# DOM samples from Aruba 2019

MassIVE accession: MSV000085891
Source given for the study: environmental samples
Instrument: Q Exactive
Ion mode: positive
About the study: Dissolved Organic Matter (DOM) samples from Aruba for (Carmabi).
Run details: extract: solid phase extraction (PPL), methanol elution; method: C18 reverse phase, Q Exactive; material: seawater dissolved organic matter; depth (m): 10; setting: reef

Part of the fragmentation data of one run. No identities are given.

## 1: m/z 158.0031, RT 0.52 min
masses = np.array([158.0026,130.0167,125.0027,106.9923,102.0223,97.0081,88.9910,78.9977])
heights = np.array([3,8,100,87,5,60,2,22])

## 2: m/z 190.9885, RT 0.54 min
masses = np.array([190.9888,185.9854,176.9801,174.9763,173.9769,167.9634,156.9781,149.9528,146.0298,130.0166,129.0204,128.0194,123.9727,122.9647,118.0352,116.9998,111.0098,110.0089,107.0011,106.0042,105.9633,105.0036,102.0223,101.0254,100.0247,86.9932,82.0143])
heights = np.array([9,22,4,3,4,11,2,26,9,11,18,100,4,2,4,2,2,14,2,3,93,18,3,4,27,8,6])

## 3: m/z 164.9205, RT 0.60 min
masses = np.array([164.9201,160.0452,155.0219,148.0761,147.0841,142.0350,137.0290,137.0118,129.0739,128.0193,124.0243,123.0439,121.0742,120.0806,119.0192,114.0402,105.9019,105.0744,105.0027,104.0710,103.0953,103.0241,101.0255,101.0087,100.0244,96.9218,83.0153,80.9483])
heights = np.array([100,2,2,1,1,16,1,7,1,1,1,1,1,1,12,1,1,1,1,5,1,1,4,2,2,1,1,1])

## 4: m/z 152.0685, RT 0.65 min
masses = np.array([152.0683,147.0308,137.9985,129.0205,128.0194,124.0149,120.0658,119.9879,119.0360,118.0351,111.0098,110.0090,107.9602,106.0043,105.0037,101.0255,100.0248,87.9939,86.9932,86.0606,84.0449,83.0149,82.0143])
heights = np.array([36,9,3,100,19,3,2,5,9,3,12,2,12,30,11,49,15,11,4,4,2,9,3])

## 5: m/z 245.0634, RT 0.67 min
masses = np.array([245.0636,239.9526,230.0902,221.9420,216.9365,198.9260,187.0588,186.0998,180.9602,146.0297,128.0194,110.0090,105.0037,100.0248,86.9932,82.9455,80.9484])
heights = np.array([65,7,3,37,32,48,2,4,3,3,30,6,5,4,3,53,100])

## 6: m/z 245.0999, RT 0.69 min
masses = np.array([245.0996,239.9533,230.0894,227.1026,221.9422,216.9370,213.0887,198.9260,186.9119,186.0999,128.0193,126.8952,116.0709,82.9454,80.9484])
heights = np.array([100,2,3,3,9,7,1,11,2,3,7,4,2,46,73])

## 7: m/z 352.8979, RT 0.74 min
masses = np.array([335.1217,293.1108,217.0686,158.9641,82.9453,80.9484])
heights = np.array([5,2,4,26,2,100])

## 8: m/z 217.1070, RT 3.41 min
masses = np.array([217.1089,199.0965,189.1028,173.0809,171.1155,157.1008,155.0702,153.0909,145.0495,139.0752,135.0805,129.0547,127.0755,127.0392,113.0601,111.0804,111.0443,107.0858,101.0601,99.0445,97.0654,93.0701,89.0602,89.0238,87.0447,85.0653,85.0289,83.0860,83.0497])
heights = np.array([57,13,12,77,2,2,100,5,32,3,3,24,7,3,5,4,58,3,14,6,3,3,8,3,3,4,15,2,19])

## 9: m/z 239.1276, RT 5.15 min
masses = np.array([239.1253,221.1172,203.1063,193.1222,193.0862,179.1065,177.1274,175.1119,165.1274,163.0749,161.0960,151.1117,151.0755,147.1169,147.0800,139.0755,137.0959,137.0598,135.0806,133.1012,123.0806,121.1013,119.0857,111.0807,109.1015,109.0651,107.0859,105.0703,99.0445,97.0652,95.0860,95.0495,93.0703,91.0549,83.0497,81.0704])
heights = np.array([64,89,40,95,17,65,24,56,26,17,43,26,17,33,18,61,40,40,24,51,42,25,38,100,24,60,37,21,20,24,23,20,35,19,32,31])

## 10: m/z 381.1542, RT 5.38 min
masses = np.array([381.1519,364.1417,363.1815,363.1407,346.1305,345.1699,345.1332,335.1477,327.1597,327.1228,317.1747,317.1388,299.1642,299.1279,289.1433,271.1331,257.1537,243.1377,229.1216,215.1076,201.0915,197.1329,187.1118,185.1328,175.1116,173.0963,171.1168,161.0959,159.1170,157.1011,145.1013,135.0804,133.1013,119.0856,109.0650,107.0859])
heights = np.array([100,36,44,67,26,64,46,35,38,26,40,60,45,44,29,41,27,31,38,31,29,29,35,26,27,28,28,30,29,30,26,26,26,30,30,29])

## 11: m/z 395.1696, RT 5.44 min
masses = np.array([395.1667,378.1577,377.1595,360.1499,359.1487,349.1617,341.1375,331.1545,317.1388,313.1435,303.1603,285.1489,285.1128,269.1519,267.1393,253.1223,243.1379,229.1223,225.1272,215.1068,201.0906,187.1120,173.0963,159.1172,159.0807,157.1005,143.0860,135.0803,123.0808,119.0858,109.0652,107.0859,95.0862,95.0494,93.0703,81.0705])
heights = np.array([100,28,61,28,49,24,21,55,18,42,18,34,18,21,23,18,24,21,22,21,23,20,22,22,18,21,19,23,23,22,22,20,18,21,18,18])

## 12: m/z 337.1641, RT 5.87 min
masses = np.array([337.1631,319.1537,301.1794,301.1435,291.1587,283.1328,277.1433,273.1484,259.1335,255.1382,245.1538,245.1178,231.1381,231.1015,227.1423,213.1273,203.1064,191.1070,187.1115,185.1327,177.0912,173.0967,171.1169,161.0965,159.1170,157.1013,147.0799,145.1010,143.0854,133.1012,121.1016,119.0857,109.0649,107.0858,105.0703,95.0859])
heights = np.array([100,52,14,33,23,12,13,42,20,27,22,12,24,12,18,17,17,12,18,19,14,15,20,15,19,15,12,21,13,18,13,17,15,14,14,15])

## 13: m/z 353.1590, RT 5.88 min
masses = np.array([353.1567,336.1510,335.1859,335.1480,318.1402,317.1746,317.1385,307.1554,299.1280,289.1792,289.1435,275.1276,271.1691,271.1326,261.1476,243.1382,229.1219,215.1077,201.1277,187.1117,185.1326,173.0964,171.1169,161.0958,159.1167,157.1013,149.0958,147.0806,145.1010,133.1011,123.0805,119.0857,109.0652,107.0857,105.0702,95.0496])
heights = np.array([100,27,18,52,20,18,36,28,18,20,51,20,17,38,20,35,27,21,25,17,18,19,19,18,25,21,18,21,27,23,20,22,23,22,20,18])

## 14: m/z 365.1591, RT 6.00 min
masses = np.array([365.1577,348.1513,347.1863,347.1494,329.1699,329.1429,319.1549,301.1802,301.1436,283.1693,283.1369,273.1483,259.1325,255.1377,241.1590,241.1220,227.1422,227.1069,217.1229,199.1117,189.0913,173.0958,171.1166,169.1013,159.1171,157.1007,143.0858,135.0809,133.1013,123.0810,121.1015,119.0853,109.0649,107.0862,105.0704,93.0703])
heights = np.array([100,14,32,37,29,24,19,21,29,21,21,16,16,21,18,20,14,13,13,15,13,16,14,14,18,18,13,14,14,14,13,14,14,15,17,14])

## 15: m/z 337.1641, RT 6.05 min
masses = np.array([337.1631,319.1904,319.1544,301.1800,301.1436,291.1594,283.1698,273.1848,273.1491,255.1385,245.1533,231.1376,227.1423,217.1223,215.1064,213.1275,191.1072,187.1116,185.1320,175.1118,173.1326,171.1168,161.0959,159.1170,157.1011,145.1011,135.0805,133.1013,131.0854,121.1013,119.0858,109.0650,107.0858,95.0861,95.0496,93.0704])
heights = np.array([100,19,55,22,31,24,17,13,43,21,24,27,18,15,12,15,16,15,18,17,15,17,15,17,20,20,14,18,13,14,18,15,17,14,14,14])

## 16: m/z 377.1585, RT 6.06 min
masses = np.array([377.1573,359.1862,359.1489,341.1750,341.1376,331.1545,317.1386,315.1581,313.1799,313.1435,295.1327,285.1483,271.1339,267.1381,257.1548,239.1437,229.1223,225.1281,209.1330,197.1328,195.1171,185.1329,183.1171,171.1167,157.1013,145.1013,133.1015,123.0809,121.1016,119.0859,109.0653,107.0857,105.0702,95.0861,95.0499,93.0703])
heights = np.array([100,12,25,12,10,13,6,6,10,15,6,8,9,7,6,7,6,8,7,7,6,6,6,6,8,8,9,7,7,9,8,7,9,7,7,7])

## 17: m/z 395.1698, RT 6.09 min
masses = np.array([395.1665,378.1592,377.1969,377.1559,360.1503,359.1842,359.1472,349.1638,341.1383,331.1906,331.1537,313.1432,303.1588,285.1485,271.1324,267.1381,257.1537,243.1380,239.1438,229.1221,213.1274,187.1120,171.1170,161.0964,159.1166,157.1011,147.1171,147.0807,145.1014,135.0805,133.1014,119.0858,107.0858,105.0704,93.0703,81.0704])
heights = np.array([100,34,20,51,22,27,38,26,19,20,40,35,20,22,18,22,19,29,19,19,18,23,19,18,19,20,20,18,31,18,19,22,21,25,20,19])

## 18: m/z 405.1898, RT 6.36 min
masses = np.array([405.1888,387.2314,387.1801,387.1334,369.1690,369.1290,359.1857,359.1451,343.1889,341.1757,295.1680,239.1433,225.1278,209.1330,199.1114,177.0911,175.0745,173.0958,161.0962,157.1010,149.0959,145.1015,137.0965,137.0601,135.0807,133.1016,121.1014,119.0856,109.1017,109.0650,107.0859,105.0703,97.0651,95.0861,95.0492,93.0704])
heights = np.array([100,9,13,10,10,4,6,4,4,7,5,6,5,5,5,5,5,5,4,6,5,8,5,4,4,5,6,8,5,6,9,5,5,8,5,5])

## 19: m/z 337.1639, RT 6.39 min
masses = np.array([337.1628,319.1903,319.1537,301.1795,301.1432,291.1587,273.1845,273.1486,259.1320,255.1377,245.1543,231.1381,227.1434,217.1213,213.1272,199.1118,191.1064,185.1326,175.1119,173.1320,173.0960,171.1172,161.0961,157.1008,147.1168,147.0654,145.1009,133.1014,123.0804,121.1012,119.0858,109.0650,107.0862,101.0601,95.0861,81.0705])
heights = np.array([100,18,41,18,27,24,13,34,17,19,27,24,16,14,13,14,15,20,14,15,13,18,16,15,17,15,20,15,17,18,18,17,18,30,18,14])

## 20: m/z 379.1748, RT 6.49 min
masses = np.array([379.1728,362.1667,361.2021,361.1644,343.1901,343.1538,335.3062,333.1702,315.1593,301.1440,297.1847,297.1483,287.1653,273.1482,269.1533,255.1388,245.1540,241.1585,241.1222,227.1429,227.1064,215.1074,199.1119,173.1324,171.1162,159.1172,159.0805,157.1015,145.1014,135.0805,121.1014,119.0860,114.0918,107.0857,105.0703,95.0860])
heights = np.array([100,14,12,33,12,23,19,11,29,10,10,15,11,12,15,13,10,9,9,10,10,10,10,9,16,13,10,14,12,11,9,15,13,9,9,9])

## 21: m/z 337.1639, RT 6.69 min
masses = np.array([337.1626,319.1906,319.1541,301.1787,301.1435,291.1590,273.1846,273.1489,259.1323,255.1383,245.1536,231.1383,227.1432,213.1269,191.1066,185.1323,175.1120,173.0966,171.1168,161.0962,159.1167,157.1017,147.1167,145.1011,135.0804,133.1014,123.0808,121.1014,119.0856,109.0651,107.0862,105.0703,95.0861,93.0706,87.0446,81.0705])
heights = np.array([100,21,45,15,27,25,13,35,15,15,25,22,14,18,13,22,14,16,19,18,26,14,13,25,16,16,13,13,15,16,17,16,15,17,17,14])

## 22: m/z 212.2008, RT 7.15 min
masses = np.array([212.1992,194.1255,167.1546,155.1423,148.1192,141.1389,126.1277,124.1123,98.0969,96.0812,91.0546,88.9532,81.0704])
heights = np.array([100,5,12,5,5,15,11,8,9,12,7,15,5])

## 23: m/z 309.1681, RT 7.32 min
masses = np.array([309.1673,291.1952,291.1588,273.1848,273.1485,263.1647,247.1686,245.1531,231.1382,231.1019,227.1431,217.1225,203.1426,189.1273,185.1328,175.1121,171.1173,161.0959,159.1171,157.1008,151.0753,147.1173,145.1010,137.0961,133.1014,123.0805,121.1010,119.0856,109.1013,107.0859,105.0700,95.0859,93.0702,91.0547,83.0499,81.0704])
heights = np.array([100,10,18,9,9,13,6,16,9,7,8,6,7,7,8,7,7,7,8,7,8,6,9,7,9,13,7,11,8,10,7,9,9,7,6,7])

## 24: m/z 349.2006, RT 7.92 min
masses = np.array([349.1990,331.1913,331.1522,313.1785,303.1959,285.1838,267.1730,257.1900,229.1220,213.1272,199.1478,197.1323,189.1270,187.1121,183.1170,173.1319,173.0957,171.1163,159.1168,159.0806,157.1014,151.0752,147.1167,145.1010,135.1166,135.0803,133.1009,131.0856,119.0857,109.0649,107.0856,105.0701,95.0860,93.0702,91.0545,81.0705])
heights = np.array([100,19,6,12,9,16,6,7,8,6,6,6,9,6,6,6,8,8,8,6,6,11,7,11,7,7,10,6,11,6,11,7,12,9,6,12])

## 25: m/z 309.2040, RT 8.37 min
masses = np.array([309.2037,291.1956,291.1602,273.1846,245.1538,232.1408,203.1432,193.1232,191.1432,191.1068,189.1275,173.0973,165.0905,163.1118,159.1175,157.1010,151.1121,151.0756,149.0962,149.0235,147.1178,145.1015,137.0966,133.1010,123.0809,121.1017,119.0857,109.1016,109.0650,107.0860,105.0706,97.0652,95.0860,93.0704,83.0862,81.0707])
heights = np.array([100,13,5,7,7,8,6,6,6,5,7,5,5,5,7,7,5,6,5,5,6,6,5,5,9,10,7,10,9,9,7,5,13,8,5,7])

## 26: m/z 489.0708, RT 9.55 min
masses = np.array([489.0715,443.9462,407.2060,347.1481,344.3499,322.7733,243.8463,205.0865,199.1305,123.1168,119.0860,109.1015,105.0703,95.0861,90.9772,81.0706])
heights = np.array([100,7,18,9,7,6,6,6,8,7,10,9,7,10,6,6])

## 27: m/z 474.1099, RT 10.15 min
masses = np.array([474.1100,458.0785,433.0468,415.0367,344.9763,326.9677,250.0752,159.0806,121.1012,115.0757,114.0738,107.0859,95.0859,93.0375,91.0579,89.0602])
heights = np.array([39,3,7,79,100,5,2,2,2,3,2,2,2,3,52,4])

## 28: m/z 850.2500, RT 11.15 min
masses = np.array([445.1194,429.0883,415.0368,373.0804,371.1009,359.0280,355.0697,344.9762,342.9969,341.0170,324.9861,303.0200,299.0614,297.0822,285.0094,283.0301,281.0507,268.9781,266.9985,239.0947,227.0220,225.0428,223.0635,221.0843,167.0553,149.0448,114.0735,93.0371,91.0578,75.0266])
heights = np.array([4,18,4,12,20,59,100,6,7,7,5,12,78,4,73,8,11,20,4,8,8,30,24,4,26,19,4,3,88,3])

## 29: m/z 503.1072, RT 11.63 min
masses = np.array([433.0424,415.0355,359.0275,344.9761,299.0616,283.0309,281.0510,239.0951,226.8271,221.0845,167.0555,149.0449,147.9279,103.9959,91.0578])
heights = np.array([2,17,11,28,100,9,12,11,2,4,52,34,2,2,25])

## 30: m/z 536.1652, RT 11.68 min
masses = np.array([503.1076,415.0367,359.0284,344.9763,299.0616,283.0303,281.0508,239.0950,225.0428,223.0636,221.0842,167.0554,149.0449,91.0579])
heights = np.array([3,12,9,16,100,8,16,8,5,5,3,27,20,14])

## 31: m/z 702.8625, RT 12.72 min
masses = np.array([532.1400,482.3719,430.9150,362.9258,294.9395,269.9675,226.9514,158.9640,90.9771])
heights = np.array([2,2,4,13,3,2,100,52,46])
